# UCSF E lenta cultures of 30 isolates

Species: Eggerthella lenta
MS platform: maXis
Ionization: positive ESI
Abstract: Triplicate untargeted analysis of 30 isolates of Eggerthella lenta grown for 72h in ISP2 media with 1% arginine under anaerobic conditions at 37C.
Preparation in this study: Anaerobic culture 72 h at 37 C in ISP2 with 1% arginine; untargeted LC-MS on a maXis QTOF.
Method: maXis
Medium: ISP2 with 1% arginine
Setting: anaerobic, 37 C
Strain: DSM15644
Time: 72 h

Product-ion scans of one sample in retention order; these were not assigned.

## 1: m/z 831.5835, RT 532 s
831.580 730
829.486 999
827.380 325
327.252 371
299.256 829
271.119 254
248.930 238
238.144 276
233.078 254
201.076 261
197.080 643
193.085 545
183.067 265
165.058 235
145.051 322
137.059 238
127.039 409
123.040 741

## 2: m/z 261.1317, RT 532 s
261.133 999
225.048 53
223.061 37
192.865 52
192.018 32
187.000 52
173.040 39
162.995 39
161.134 55
153.988 65
149.107 50
140.989 53
140.077 89
139.081 52
135.929 42
123.078 50
103.014 49
82.068 21

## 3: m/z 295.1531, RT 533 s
295.151 999
293.171 268
293.135 575
281.052 240
267.052 148
235.135 248
207.030 170
191.180 128
185.009 112
181.087 120
179.069 226
165.088 165
149.091 109
140.047 120
137.057 299
123.041 237
115.072 112
99.046 106

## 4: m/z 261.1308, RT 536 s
261.130 999
251.112 70
217.881 64
215.187 49
207.030 83
197.158 91
196.962 64
179.144 47
164.018 62
137.130 64
115.074 89
114.067 66
111.081 70
111.045 62
107.089 78
101.060 83
90.975 64
85.030 57

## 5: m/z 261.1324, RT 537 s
261.134 999
259.281 45
243.172 61
239.086 54
236.889 30
226.114 43
214.028 69
205.056 53
178.041 64
172.994 36
121.101 53
121.079 45
117.069 58
106.092 38
103.039 43
102.048 73
101.061 46
86.061 58

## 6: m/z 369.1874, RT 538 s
369.190 999
367.204 397
367.173 737
355.075 251
255.122 169
253.102 211
239.125 204
237.109 546
223.094 222
183.062 191
181.085 175
165.054 200
149.138 164
137.060 415
125.020 238
123.040 415
121.062 233
99.082 171

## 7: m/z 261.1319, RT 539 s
261.131 999
252.915 48
233.029 67
232.052 58
227.860 55
223.060 97
215.025 32
193.121 62
148.021 41
130.977 56
124.089 48
118.966 58
103.065 62
98.035 55

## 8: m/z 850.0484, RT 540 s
809.007 367
807.998 999
675.973 163
563.970 98
477.234 101
469.233 69
359.943 78
299.926 76
267.122 95
245.936 167
237.110 73
227.922 115
211.093 105
197.084 105
181.088 78
162.960 79
138.065 77
97.027 69

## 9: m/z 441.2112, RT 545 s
441.208 999
439.230 400
311.150 452
253.101 378
251.123 295
237.138 352
237.108 317
219.098 287
197.077 634
183.064 317
179.150 321
137.058 599
123.091 261
123.041 621
121.064 395
108.125 269
95.087 256
85.027 295

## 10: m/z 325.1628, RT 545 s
325.163 594
323.179 775
323.148 999
265.095 190
261.906 228
245.876 478
243.890 732
197.080 353
193.081 426
192.872 245
163.982 202
153.045 190
137.059 474
127.156 233
125.057 185
121.062 202
111.984 190
95.087 233

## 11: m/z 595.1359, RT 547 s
593.599 210
593.314 363
476.998 169
476.002 424
475.002 380
400.984 184
359.031 194
325.168 222
310.312 224
296.136 170
253.105 246
237.110 204
167.056 516
149.045 999
147.067 410
123.043 533
91.057 470
85.100 188

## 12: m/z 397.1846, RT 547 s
397.183 999
395.198 440
335.216 277
324.155 272
311.148 277
279.153 351
251.130 287
223.092 425
211.095 277
207.097 406
137.057 509
125.059 287
123.114 311
123.041 257
121.103 346
97.065 460
95.086 317
95.048 282

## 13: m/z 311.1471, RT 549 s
279.120 385
264.137 429
209.085 508
195.099 500
193.082 517
183.059 719
181.087 885
179.103 385
169.046 561
151.112 666
137.061 614
123.040 999
117.049 377
111.081 649
111.043 491
109.100 981
106.077 464
95.086 614

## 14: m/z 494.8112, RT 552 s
493.257 914
493.229 999
489.803 577
381.802 900
363.787 492
309.177 471
251.129 464
220.147 457
215.789 492
209.079 619
200.866 457
197.079 471
191.071 535
137.055 788
123.079 865
123.042 485
101.058 542
97.064 928

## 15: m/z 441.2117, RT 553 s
441.215 706
439.212 277
311.152 293
251.121 227
237.112 325
209.077 243
207.096 300
201.072 224
197.077 325
195.101 202
193.080 259
179.067 246
151.036 290
137.057 699
123.115 224
123.077 353
123.041 999
113.060 224

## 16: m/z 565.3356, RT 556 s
565.337 999
563.304 52
524.916 50
310.311 111
282.278 81
253.113 67
209.080 55
197.077 69
193.085 51
137.058 56
125.022 58
123.080 48
123.040 71
115.075 50
109.101 52
101.066 69
99.044 51
97.064 84

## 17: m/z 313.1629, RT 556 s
313.166 999
311.149 476
237.111 182
183.072 254
181.087 270
179.070 345
168.984 178
166.983 218
165.095 250
160.975 194
151.114 186
138.065 246
131.071 186
123.116 238
123.080 476
123.042 293
111.042 606
109.943 182

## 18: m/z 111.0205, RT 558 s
107.010 63
106.017 186
100.015 180
98.998 114
98.006 277
97.952 42
97.009 807
93.068 33
92.004 77
91.015 39
89.002 448
88.005 999
84.995 67
83.998 210
79.998 225
78.999 704
77.999 41

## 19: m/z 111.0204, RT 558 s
109.020 130
106.015 113
100.017 78
98.006 240
97.955 33
97.009 706
94.000 51
89.003 170
88.005 999
83.997 156
79.997 170
78.999 490

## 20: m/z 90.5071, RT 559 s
89.005 333
88.005 999
83.996 173
78.999 196

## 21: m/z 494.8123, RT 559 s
493.228 460
489.799 318
471.792 506
426.795 589
381.803 774
318.793 589
251.126 520
249.110 309
223.096 350
215.789 354
181.085 686
172.863 447
164.082 318
139.076 433
138.065 336
137.094 354
123.080 382
123.041 999

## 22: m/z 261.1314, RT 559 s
261.131 999
256.944 37
225.120 62
203.144 38
202.991 50
190.984 38
185.084 31
183.108 64
182.090 46
174.991 56
161.984 37
145.101 59
125.059 52
123.081 77
115.077 38
99.047 81
97.066 96
95.092 37

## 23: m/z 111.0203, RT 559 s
109.019 158
107.014 56
106.015 278
101.010 63
100.008 97
98.997 76
98.960 43
98.006 256
97.009 896
91.009 93
90.001 58
89.001 333
88.004 999
83.995 138
82.072 61
80.995 77
79.998 163
78.999 486

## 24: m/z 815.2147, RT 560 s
811.408 150
381.185 137
357.070 142
356.076 274
355.073 999
326.966 272
299.065 311
281.055 472
240.100 137
239.095 311
225.043 165
221.082 298
209.080 192
181.083 202
149.042 152
137.057 165
123.039 159
95.086 183

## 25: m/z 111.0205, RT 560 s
109.019 57
106.014 136
101.012 99
100.012 146
98.961 47
98.005 172
97.010 559
89.002 117
88.004 999
84.993 70
83.997 113
79.997 70
78.999 458

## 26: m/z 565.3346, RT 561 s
565.336 999
563.320 77
563.265 151
343.180 76
310.309 90
283.280 88
282.282 122
249.112 79
209.079 71
193.157 65
137.135 67
123.084 76
123.045 92
115.077 86
109.101 152
99.044 67
95.084 62
93.068 67

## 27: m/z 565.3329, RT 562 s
565.334 999
563.434 70
563.306 120
310.315 113
299.314 70
282.277 70
281.294 95
265.105 65
237.110 57
211.098 55
209.074 102
197.155 56
179.069 70
171.102 59
123.042 185
109.099 65
99.044 86
97.067 103

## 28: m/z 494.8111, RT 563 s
493.235 420
489.808 635
453.781 388
426.800 602
381.801 999
318.798 406
294.804 336
274.801 392
237.114 509
215.788 378
181.084 350
172.862 397
139.079 336
137.057 341
125.021 322
123.043 453
121.063 313
95.087 369

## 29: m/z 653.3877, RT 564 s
653.390 999
651.323 44
649.660 57
421.409 44
407.216 57
377.159 45
345.163 45
329.156 56
237.110 113
235.133 46
209.082 51
193.083 54
181.079 70
163.074 49
153.056 53
123.041 90
113.060 57
97.064 60

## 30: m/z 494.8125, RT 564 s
493.285 541
493.232 629
471.798 741
453.790 317
426.802 331
381.799 663
379.799 312
363.792 531
289.785 341
246.806 361
237.113 336
179.071 492
172.862 341
157.089 375
137.053 307
123.083 322
123.042 999
97.067 497

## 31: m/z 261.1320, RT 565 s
261.130 999
259.134 42
246.104 31
240.104 43
239.973 27
233.900 19
231.867 32
220.876 53
214.012 47
196.985 43
175.013 38
163.111 47
155.106 27
152.987 42
151.158 45
139.989 51
107.091 43
79.056 35

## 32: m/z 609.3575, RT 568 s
609.362 999
607.459 48
607.312 52
367.189 75
307.152 47
293.139 56
269.135 48
251.123 46
235.133 52
195.104 73
155.100 50
151.113 49
131.068 46
123.041 66
115.074 82
111.082 100
99.044 46
97.062 102

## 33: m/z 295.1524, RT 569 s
295.152 999
293.163 353
293.136 252
281.054 282
279.235 167
277.213 182
237.112 327
235.129 163
223.096 252
207.143 215
174.992 156
151.114 241
135.120 178
135.079 212
134.978 156
123.084 182
123.041 271
97.065 330

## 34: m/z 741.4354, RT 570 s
741.439 999
425.233 77
416.062 91
415.148 53
387.212 80
385.183 118
309.136 61
266.128 54
193.081 62
181.084 95
157.088 58
153.053 72
139.083 73
123.083 68
113.060 78
99.045 104
97.063 153
95.086 64

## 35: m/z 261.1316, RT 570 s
261.132 999
246.104 48
216.015 51
203.101 48
197.047 62
193.969 65
169.002 64
163.078 50
155.104 53
143.983 59
141.090 51
131.074 47
123.077 76
112.083 65
99.080 70
84.056 67
83.050 62
77.039 53

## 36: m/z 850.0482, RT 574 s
847.659 42
847.420 43
809.000 266
808.003 999
675.982 106
563.973 49
451.961 57
322.189 43
319.930 42
290.922 41
255.115 40
245.939 42
232.922 89
228.912 126
227.932 91
223.092 65
222.017 49
197.081 69

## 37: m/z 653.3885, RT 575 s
653.391 999
651.377 56
651.339 56
581.299 43
363.213 47
329.152 59
325.162 54
287.092 44
283.263 59
271.118 52
239.099 43
163.071 40
138.057 46
137.057 59
123.079 65
123.040 41
99.046 61
97.065 81

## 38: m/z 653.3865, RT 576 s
653.391 999
651.349 61
650.354 64
369.214 64
329.160 94
293.149 78
197.077 67
170.054 56
135.076 54
123.042 104
113.063 51
111.079 54
109.101 74
107.086 55
99.078 65
99.048 51
97.102 66
83.086 98

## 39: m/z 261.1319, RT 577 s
261.132 999
243.085 64
215.147 42
198.955 52
197.161 40
194.024 46
192.015 47
182.005 41
147.120 39
146.070 38
139.069 56
127.073 39
119.083 39
115.079 68
109.099 42
98.070 41
95.088 59
85.024 38

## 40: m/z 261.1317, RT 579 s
261.132 999
241.016 26
233.904 26
231.897 28
194.128 28
187.047 38
183.108 30
178.966 24
153.086 36
143.971 28
142.093 30
141.091 32
127.082 31
123.080 52
121.101 25
115.964 45
113.063 24
111.081 27

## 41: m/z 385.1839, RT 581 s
385.183 999
383.239 297
383.210 333
295.150 260
255.123 346
197.077 414
183.059 315
177.090 221
153.059 224
151.079 216
139.075 216
137.057 453
123.082 297
123.042 440
121.066 338
111.042 242
97.068 247
95.086 245

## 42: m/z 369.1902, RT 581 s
369.190 999
367.168 290
367.136 354
355.070 298
285.008 290
255.122 266
237.113 250
195.098 439
190.997 362
181.126 294
181.086 383
177.092 266
153.092 455
137.055 258
136.123 270
123.080 395
123.039 314
107.086 254

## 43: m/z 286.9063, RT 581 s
285.138 319
261.896 999
245.878 301
244.890 314
243.883 375
238.875 227
232.869 379
215.892 227
202.870 324
202.028 231
181.085 638
123.082 513
119.086 254
117.960 268
109.065 305
101.060 620
97.065 791
93.075 236

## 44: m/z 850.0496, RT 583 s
850.041 77
847.421 56
809.004 283
807.999 999
675.982 150
523.954 39
299.933 64
248.920 67
246.919 51
245.936 77
236.960 43
229.921 39
228.909 53
227.925 101
215.021 45
212.913 58
175.989 77
156.005 44

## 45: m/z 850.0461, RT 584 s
850.040 52
810.010 51
809.006 199
807.999 999
675.986 130
563.967 81
543.958 45
471.955 41
443.232 46
299.928 61
245.939 86
241.110 40
214.954 43
207.094 41
195.102 49
193.086 38
123.042 62
97.066 43

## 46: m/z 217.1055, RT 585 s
217.106 999
198.144 15
189.007 18
176.945 14
174.964 26
167.005 24
153.937 17
145.975 14
135.923 44
133.931 126
123.081 14
116.979 21
115.963 18
111.086 21
110.112 15
99.046 21
98.100 20
86.952 17

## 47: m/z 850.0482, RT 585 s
850.043 135
809.004 142
808.003 999
807.922 80
676.001 64
563.959 45
461.235 47
415.191 50
319.929 55
248.918 55
247.931 62
246.922 44
236.956 47
227.928 72
175.987 43
165.944 45
123.041 51
97.066 44

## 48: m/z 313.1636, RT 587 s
313.162 999
311.178 403
311.144 555
277.182 210
255.131 210
237.111 271
199.149 317
193.122 234
183.063 251
181.083 498
138.065 222
137.097 403
135.119 419
123.117 259
123.082 337
119.084 345
109.065 263
85.027 263

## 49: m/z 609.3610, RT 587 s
609.361 999
607.396 55
607.250 50
536.390 51
363.260 59
329.158 54
307.151 67
189.977 74
183.062 91
155.067 47
137.098 48
123.084 95
123.042 81
115.074 55
99.045 97
97.065 96
89.062 49
79.054 66

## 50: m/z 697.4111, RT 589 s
697.414 999
695.329 46
447.212 55
399.188 64
369.191 66
311.295 54
218.006 47
183.062 61
179.004 48
155.066 46
135.115 53
125.133 48
125.097 52
123.081 55
123.040 76
121.066 60
105.000 46
95.049 48

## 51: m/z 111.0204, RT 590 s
107.012 58
106.014 178
101.009 58
100.013 166
98.998 61
98.003 237
97.010 999
93.004 64
91.005 53
89.003 132
88.004 932
84.996 110
84.022 33
83.997 95
83.085 39
79.997 252
78.999 449

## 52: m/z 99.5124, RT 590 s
98.009 208
97.010 999
93.004 199
89.003 692
88.005 532
85.991 130
84.948 108
83.995 52
83.085 355
80.000 402
79.000 82

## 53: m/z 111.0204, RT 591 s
111.020 32
109.019 107
107.013 37
106.014 198
101.010 58
100.014 115
98.997 54
98.001 388
97.010 833
93.001 50
92.004 40
89.002 265
88.004 999
84.945 32
83.997 209
79.997 84
78.999 611

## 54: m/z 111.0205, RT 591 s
109.017 70
107.011 46
102.955 31
101.011 108
100.012 195
98.003 326
97.122 37
97.010 674
93.999 33
93.003 106
91.988 36
89.003 134
88.004 999
83.998 203
79.997 89
78.999 626

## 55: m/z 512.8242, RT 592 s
511.247 368
510.275 311
490.811 315
318.795 315
307.170 416
253.143 289
237.115 254
225.073 285
217.023 245
211.099 259
209.079 250
123.085 272
123.043 999
119.091 280
99.045 438
97.064 504
85.063 473
83.084 280

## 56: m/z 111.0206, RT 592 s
109.019 100
107.017 43
106.016 106
101.011 82
100.015 88
98.998 119
98.003 264
97.010 935
92.006 41
89.002 299
88.005 999
83.997 201
79.997 114
78.999 380

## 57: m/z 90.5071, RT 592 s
89.002 94
88.004 999
87.078 112
87.005 183
84.039 135
83.996 52
83.977 86
78.999 192

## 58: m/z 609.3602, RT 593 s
609.360 999
607.342 104
607.301 87
495.221 64
345.141 55
271.155 75
237.102 55
236.140 57
197.043 65
141.091 81
125.099 74
123.047 118
116.071 58
101.063 71
99.044 62
97.099 77
97.069 70
95.086 92

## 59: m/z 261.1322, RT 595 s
261.132 999
244.140 54
241.091 58
209.006 45
205.130 56
203.996 34
184.104 69
183.140 48
157.986 46
151.077 41
132.978 49
126.057 35
125.095 80
118.944 46
117.055 45
116.969 46
112.081 49
109.101 91

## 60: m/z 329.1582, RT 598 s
329.160 999
327.142 218
309.147 123
255.122 344
245.876 294
183.064 161
169.088 138
167.107 128
165.081 123
155.116 206
153.162 183
137.101 130
137.057 153
135.116 196
125.096 208
121.062 163
113.058 183
92.945 120

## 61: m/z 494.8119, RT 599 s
493.309 192
493.272 316
493.235 457
489.806 610
471.802 593
426.792 442
408.793 190
381.802 999
363.788 399
318.793 365
237.111 352
215.790 238
211.106 187
172.861 199
143.861 195
141.087 185
137.058 197
109.068 202
